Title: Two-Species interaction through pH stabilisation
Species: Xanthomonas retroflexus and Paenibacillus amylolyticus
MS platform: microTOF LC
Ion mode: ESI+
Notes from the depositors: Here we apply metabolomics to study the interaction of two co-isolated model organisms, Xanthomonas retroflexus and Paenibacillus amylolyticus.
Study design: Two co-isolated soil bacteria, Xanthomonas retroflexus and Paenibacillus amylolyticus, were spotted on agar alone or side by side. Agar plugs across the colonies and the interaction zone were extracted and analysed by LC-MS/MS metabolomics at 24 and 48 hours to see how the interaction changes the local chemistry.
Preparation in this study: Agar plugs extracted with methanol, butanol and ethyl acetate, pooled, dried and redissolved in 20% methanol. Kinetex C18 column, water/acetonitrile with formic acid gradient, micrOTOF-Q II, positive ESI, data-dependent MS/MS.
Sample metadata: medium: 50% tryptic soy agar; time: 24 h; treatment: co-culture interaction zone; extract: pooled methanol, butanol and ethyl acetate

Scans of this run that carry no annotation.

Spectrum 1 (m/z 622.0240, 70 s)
strong [40-100%]:
622.0291
medium [10-40%]:
540.0061
weak [0-10%]:
125.9942; 204.9760; 229.9296; 245.9392; 247.9361; 269.9397; 274.9333; 285.9489; 287.9485; 288.9336; 289.9444; 290.9288; 291.9438; 309.9525; 311.9511; 329.9559; 331.9579; 333.9485; 351.9647; 373.9616; 393.9721; 411.9830; 413.9797; 415.9698; 455.9861; 457.9818; 475.9966; 477.9884; 478.9864; 541.0077; 558.0185; 559.0237

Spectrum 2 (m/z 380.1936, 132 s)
strong [40-100%]:
272.1382; 315.1806
medium [10-40%]:
112.0900; 130.0519; 183.1306; 200.1533; 213.0884; 227.1129; 255.1123; 273.1383; 316.1812; 375.1828
weak [0-10%]:
141.1054; 157.1134; 175.1228; 184.1286; 212.1020; 327.1826; 358.1581; 376.1887; 377.1878

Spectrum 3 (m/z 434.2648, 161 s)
strong [40-100%]:
129.1052; 244.1317
medium [10-40%]:
130.0523; 147.0802; 169.1230; 210.1615; 216.1381; 217.1354; 227.1080; 245.1352; 247.1133; 254.1558; 256.1674; 270.1813; 297.1942; 315.2058; 353.2193; 369.2504; 428.2868
weak [0-10%]:
120.0833; 141.1083; 171.1114; 181.1383; 183.1529; 185.1693; 197.1352; 198.1266; 202.1146; 211.1501; 238.1616; 263.1382; 295.1850; 310.2126; 311.2116; 341.2581; 412.2548

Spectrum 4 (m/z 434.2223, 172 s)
strong [40-100%]:
110.0748; 129.1053; 263.1407
medium [10-40%]:
120.0860; 166.0671; 176.1208; 181.0647; 207.1517; 221.1416; 223.1582; 226.1230; 227.0741; 234.1257; 235.1254; 244.1290; 251.1495; 264.1437; 289.1616; 302.1536; 337.1531; 351.2527; 355.1648
weak [0-10%]:
197.1614; 202.1128; 209.0868; 217.1352; 233.1460; 240.1402; 279.1475; 309.1619; 311.1733; 319.1438; 338.1546; 364.1777; 382.1898; 422.2409

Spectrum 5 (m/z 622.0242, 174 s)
strong [40-100%]:
622.0302
medium [10-40%]:
540.0065
weak [0-10%]:
125.9965; 186.9675; 226.1243; 227.9352; 229.1517; 269.9400; 274.9388; 287.9482; 289.9485; 329.9633; 331.9578; 332.9533; 336.9522; 351.9623; 353.9565; 373.9713; 393.9722; 395.9616; 413.9776; 415.9702; 455.9898; 475.9984; 477.9877; 478.9938; 541.0042; 558.0152

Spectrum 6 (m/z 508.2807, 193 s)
strong [40-100%]:
136.0799; 155.0853; 217.1371; 229.1560; 244.1680; 337.2249; 365.2208
medium [10-40%]:
119.0522; 120.0837; 129.1044; 147.1161; 183.1517; 218.1368; 226.1549; 230.1605; 233.1301; 240.1726; 245.1405; 252.1373; 261.1270; 304.6935; 338.2291; 399.2024; 484.2890
weak [0-10%]:
127.0903; 130.0868; 147.0489; 184.1566; 211.1427; 224.1392; 237.1359; 249.1594; 268.1686; 302.1626; 305.1929; 390.1827

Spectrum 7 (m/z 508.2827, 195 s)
strong [40-100%]:
136.0786; 155.0847; 183.1516; 217.1365; 244.1679; 337.2241; 365.2201
medium [10-40%]:
119.0519; 120.0831; 147.1151; 218.1385; 226.1575; 233.1316; 240.1729; 245.1429; 252.1375; 261.1258; 338.2278; 366.2204; 484.2898
weak [0-10%]:
127.0891; 129.1073; 130.0917; 137.0830; 156.0871; 184.1534; 211.1464; 224.1396; 229.1564; 234.1341; 253.1382; 268.1669; 302.1556; 304.6992; 305.1957; 399.2025

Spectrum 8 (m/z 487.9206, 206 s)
strong [40-100%]:
116.0733; 129.1055; 136.0779; 217.1357; 226.1569; 227.1058; 240.1370
medium [10-40%]:
115.0890; 120.0839; 169.1352; 181.1324; 183.1516; 195.1128; 197.1314; 213.1246; 218.1402; 228.1088; 230.1549; 233.1106; 241.1236; 245.1316; 254.1523; 258.1491; 261.1161; 274.1587; 309.1964; 326.1782; 355.1989; 361.2212; 371.1950; 373.2191; 376.1756; 389.1984; 486.2452
weak [0-10%]:
215.1259; 320.1640

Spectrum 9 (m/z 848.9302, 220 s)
strong [40-100%]:
341.1839
medium [10-40%]:
244.1327; 342.1853; 474.2110
weak [0-10%]:
147.0805; 195.1096; 217.1363; 226.1250; 245.1329; 266.1362; 278.1500; 343.1855; 346.1458; 363.1820; 446.2206; 475.2099; 488.2523; 530.7830; 539.7946; 571.2626; 684.3441; 685.3510

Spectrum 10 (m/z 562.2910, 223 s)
strong [40-100%]:
226.1582; 263.1415
medium [10-40%]:
120.0820; 169.1345; 197.1297; 209.0929; 217.1361; 245.1326; 264.1452; 303.1775; 326.1749; 373.2236; 389.2145; 536.2866
weak [0-10%]:
129.1052; 136.0765; 166.0891; 181.0968; 247.1468; 261.1262; 274.1593; 279.1771; 292.1627; 320.1638; 338.1865; 355.2099; 360.1921; 361.2213; 371.2100; 374.2184; 466.2465; 508.2945; 518.2768; 537.2960

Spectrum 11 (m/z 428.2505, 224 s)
strong [40-100%]:
197.1304; 199.1121; 263.1423; 296.1994; 298.1786; 397.2458
medium [10-40%]:
169.1354; 171.1165; 181.1019; 200.1143; 264.1421; 280.1689; 299.1826; 369.2542; 398.2485
weak [0-10%]:
153.1034; 155.0822; 198.1342; 209.1246; 234.1670; 236.1457; 253.1608; 254.1530; 279.1747; 281.1751; 297.1995; 379.2339; 395.2629

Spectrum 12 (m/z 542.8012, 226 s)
strong [40-100%]:
263.1418
medium [10-40%]:
169.1369; 197.1290; 230.1167; 264.1418; 296.1988; 298.1765; 360.1937; 361.1963
weak [0-10%]:
119.0825; 129.1058; 136.0781; 195.0850; 202.1190; 209.0967; 212.1072; 213.0923; 217.1342; 226.1553; 231.1133; 245.1235; 266.1151; 268.2038; 280.1671; 297.1986; 311.1564; 313.1518; 326.1763; 331.1611; 341.1845; 369.2424; 379.2282; 392.1668; 395.2598; 397.2498; 405.1819

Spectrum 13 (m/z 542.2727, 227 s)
strong [40-100%]:
263.1407
medium [10-40%]:
169.1367; 197.1302; 230.1160; 264.1461; 296.1991; 360.1936
weak [0-10%]:
119.0864; 120.0854; 129.1033; 181.0991; 199.1086; 209.0946; 213.0975; 217.1372; 226.1559; 240.1339; 280.1690; 297.2042; 298.1782; 331.1609; 341.1833; 361.1974; 384.1826; 395.2645; 397.2449

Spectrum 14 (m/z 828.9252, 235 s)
strong [40-100%]:
341.1845
medium [10-40%]:
226.1217; 244.1321; 342.1870; 395.2296; 434.2045
weak [0-10%]:
115.0894; 147.0784; 181.0982; 183.1505; 195.1142; 198.1286; 209.0964; 227.1169; 245.1323; 263.1428; 278.1537; 296.1627; 306.1479; 323.1731; 324.1635; 343.1876; 367.2350; 377.2215; 406.2097; 408.2595; 435.2058; 436.2527; 526.2704; 527.2723; 531.2563; 616.3469; 644.3410; 645.3474; 673.3420; 674.3416

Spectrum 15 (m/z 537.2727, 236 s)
strong [40-100%]:
129.1055; 226.1575; 263.1410
medium [10-40%]:
120.0855; 136.0799; 169.1363; 197.1314; 217.1353; 240.1368; 245.1296; 326.1750; 371.1923; 389.2022
weak [0-10%]:
166.0892; 168.1040; 181.1234; 195.1154; 209.0959; 213.1249; 215.1261; 227.1574; 241.1240; 247.1452; 254.1535; 258.1464; 261.1165; 264.1455; 313.1891; 355.2003; 358.1519; 360.1914; 361.2162; 372.1804; 376.1744; 486.2521; 502.2612

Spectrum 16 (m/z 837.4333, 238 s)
strong [40-100%]:
341.1846
medium [10-40%]:
226.1234; 244.1323; 342.1871; 434.2049
weak [0-10%]:
115.0883; 147.0785; 181.0995; 183.1478; 195.1139; 198.1261; 209.0957; 227.1198; 245.1343; 263.1424; 296.1607; 302.1527; 306.1478; 323.1743; 367.2345; 377.2162; 395.2307; 396.2313; 406.2130; 408.2596; 435.2083; 436.2518; 488.2553; 526.2712; 531.2555; 532.2562; 616.3477; 644.3417; 645.3535; 673.3406; 674.3465

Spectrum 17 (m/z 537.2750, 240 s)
strong [40-100%]:
226.1585; 263.1415
medium [10-40%]:
120.0844; 129.1048; 136.0781; 169.1354; 197.1315; 217.1370; 240.1370; 241.1249; 245.1334; 264.1488; 326.1732; 371.1917; 376.1697; 389.2004
weak [0-10%]:
166.0897; 195.1144; 209.0984; 213.1253; 215.1241; 218.1386; 227.1568; 233.1181; 258.1474; 261.1096; 274.1587; 309.1961; 320.1622; 355.1988; 358.1496; 360.1911; 361.2181; 390.2195; 486.2468; 502.2627

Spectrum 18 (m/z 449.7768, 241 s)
strong [40-100%]:
430.2583
medium [10-40%]:
112.0900; 142.0997; 155.0831; 169.1108; 183.1508; 197.1058; 214.1347; 217.1361; 311.1825; 413.2281; 431.2617; 441.2239
weak [0-10%]:
186.1386; 294.1546; 414.2383

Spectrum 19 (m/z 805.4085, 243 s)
strong [40-100%]:
263.1413
medium [10-40%]:
226.1575; 239.1043; 264.1451; 370.1503
weak [0-10%]:
129.1051; 166.0910; 181.1030; 197.1319; 209.0960; 211.1114; 217.1347; 221.0919; 240.1357; 245.1299; 326.1690; 360.1879; 371.1739; 374.1734; 389.1918; 390.1933; 585.3455; 588.3088; 633.3312; 714.3915

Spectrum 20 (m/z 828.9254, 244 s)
strong [40-100%]:
341.1843
medium [10-40%]:
226.1210; 244.1317; 323.1728; 342.1866; 434.2044; 526.2672; 673.3411
weak [0-10%]:
115.0897; 120.0861; 147.0822; 181.0991; 183.1494; 198.1259; 209.0954; 245.1343; 278.1506; 296.1653; 298.1821; 306.1478; 343.1880; 367.2346; 377.2194; 395.2301; 396.2338; 406.2124; 408.2620; 435.2073; 436.2543; 488.2499; 498.2762; 531.2516; 616.3477; 644.3436; 645.3450; 674.3452

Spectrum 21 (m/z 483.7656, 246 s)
strong [40-100%]:
169.1352; 197.1312; 263.1417; 296.1989; 360.1930
medium [10-40%]:
140.0732; 195.1109; 264.1425; 292.1318; 294.1828; 297.2008; 310.1427; 361.1945; 367.2711; 381.2151; 393.2505; 395.2661; 409.2117
weak [0-10%]:
167.0886; 170.1379; 171.1525; 184.1415; 185.0940; 198.1351; 266.1220; 268.2055; 279.1754; 311.1423; 337.1886; 365.2565; 382.2217; 394.2530; 396.2706; 410.2119; 464.3219; 480.2841

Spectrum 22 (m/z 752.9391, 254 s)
strong [40-100%]:
263.1411; 360.1929
medium [10-40%]:
361.1951
weak [0-10%]:
126.0600; 169.1361; 183.1499; 195.1137; 197.1298; 211.1469; 229.1563; 264.1432; 296.1973; 308.1981; 362.1980; 409.2404; 537.3019; 638.3530; 751.4346

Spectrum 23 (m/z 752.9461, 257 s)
strong [40-100%]:
263.1424; 360.1945
medium [10-40%]:
361.1981
weak [0-10%]:
183.1523; 195.1136; 197.1292; 211.1465; 264.1462; 308.2012; 362.2008; 409.2424; 638.3560; 639.3563; 751.4398

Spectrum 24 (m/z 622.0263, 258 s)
strong [40-100%]:
622.0291
medium [10-40%]:
540.0074
weak [0-10%]:
227.9356; 245.9395; 247.9389; 267.9392; 269.9360; 285.9526; 287.9517; 289.9459; 290.9294; 291.9413; 311.9536; 331.9537; 333.9464; 349.9672; 351.9593; 373.9707; 393.9723; 394.9716; 411.9816; 413.9765; 415.9735; 455.9875; 457.9787; 475.9947; 477.9861; 478.9889; 541.0092; 558.0161; 559.0182

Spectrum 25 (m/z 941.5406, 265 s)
strong [40-100%]:
136.0790; 292.1315; 421.1724
medium [10-40%]:
169.1356; 181.0997; 197.1302; 211.1465; 231.1728; 258.1086; 275.1032; 293.1336; 310.2125; 324.2291; 422.1746; 441.3081; 617.2944; 730.3816
weak [0-10%]:
183.1508; 264.1359; 280.1678; 326.1728; 367.2350; 404.1475; 439.2548; 442.3135; 510.8064; 518.2264; 559.3321; 559.8284; 615.8749; 616.3781; 618.2972; 672.4159; 672.9242; 730.9653; 731.4380

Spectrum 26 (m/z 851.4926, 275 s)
strong [40-100%]:
169.1360; 231.1733; 338.1362; 409.2097; 437.2039
medium [10-40%]:
183.1512; 197.1303; 211.1471; 324.2324; 339.1399; 410.2197; 438.2084; 441.3071; 461.2735; 550.2878
weak [0-10%]:
155.0837; 170.1389; 232.1761; 241.0845; 255.1004; 310.2130; 367.2334; 393.2252; 442.3096; 467.2736; 496.8089; 510.8048; 517.8142; 522.2952; 551.2925; 559.3309; 607.3101; 615.8726; 616.8553; 683.4028; 711.3958

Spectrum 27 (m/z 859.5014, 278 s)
strong [40-100%]:
169.1355; 231.1732; 338.1359; 409.2091; 437.2037
medium [10-40%]:
183.1509; 211.1469; 324.2296; 410.2138; 438.2062; 441.3071; 461.2704; 550.2864; 607.3102; 630.8436
weak [0-10%]:
170.1389; 197.1305; 232.1764; 310.2143; 339.1397; 367.2356; 442.3109; 510.8050; 511.3034; 517.8134; 518.3129; 522.2930; 551.2917; 608.3127; 615.8716; 616.3754; 616.8542; 617.3513; 631.3460; 683.4033; 711.3953

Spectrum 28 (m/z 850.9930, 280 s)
strong [40-100%]:
169.1361; 231.1727; 338.1359; 409.2089; 437.2038
medium [10-40%]:
183.1516; 197.1307; 211.1470; 324.2323; 339.1375; 410.2171; 438.2050; 441.3063; 517.8130; 550.2892; 607.3090
weak [0-10%]:
232.1769; 282.2199; 310.2109; 367.2332; 376.2218; 404.7325; 442.3119; 461.2711; 496.8105; 508.7867; 510.8069; 518.3164; 551.2958; 559.3379; 615.8734; 616.8566; 617.3463; 630.8481; 654.3810; 711.4003

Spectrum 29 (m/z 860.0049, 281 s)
strong [40-100%]:
169.1362; 231.1731; 338.1355; 409.2095; 437.2037
medium [10-40%]:
183.1522; 211.1472; 324.2303; 410.2160; 438.2069; 441.3077; 550.2879
weak [0-10%]:
197.1317; 232.1780; 310.1506; 310.2112; 325.2266; 339.1416; 367.2346; 439.2094; 442.3089; 461.2776; 461.7713; 510.8067; 517.8130; 518.3145; 551.2881; 559.3301; 607.3080; 615.8767; 616.3789; 616.8549; 630.8414; 631.3419; 683.3992; 711.3988

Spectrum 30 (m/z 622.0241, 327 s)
strong [40-100%]:
622.0297
medium [10-40%]:
540.0089
weak [0-10%]:
247.9359; 267.9375; 269.9406; 287.9476; 289.9460; 290.9340; 291.9424; 309.9553; 329.9572; 331.9531; 333.9592; 349.9698; 351.9629; 353.9553; 373.9677; 391.9742; 393.9700; 413.9814; 415.9707; 455.9877; 475.9943; 477.9864; 478.9823; 541.0053; 558.0185
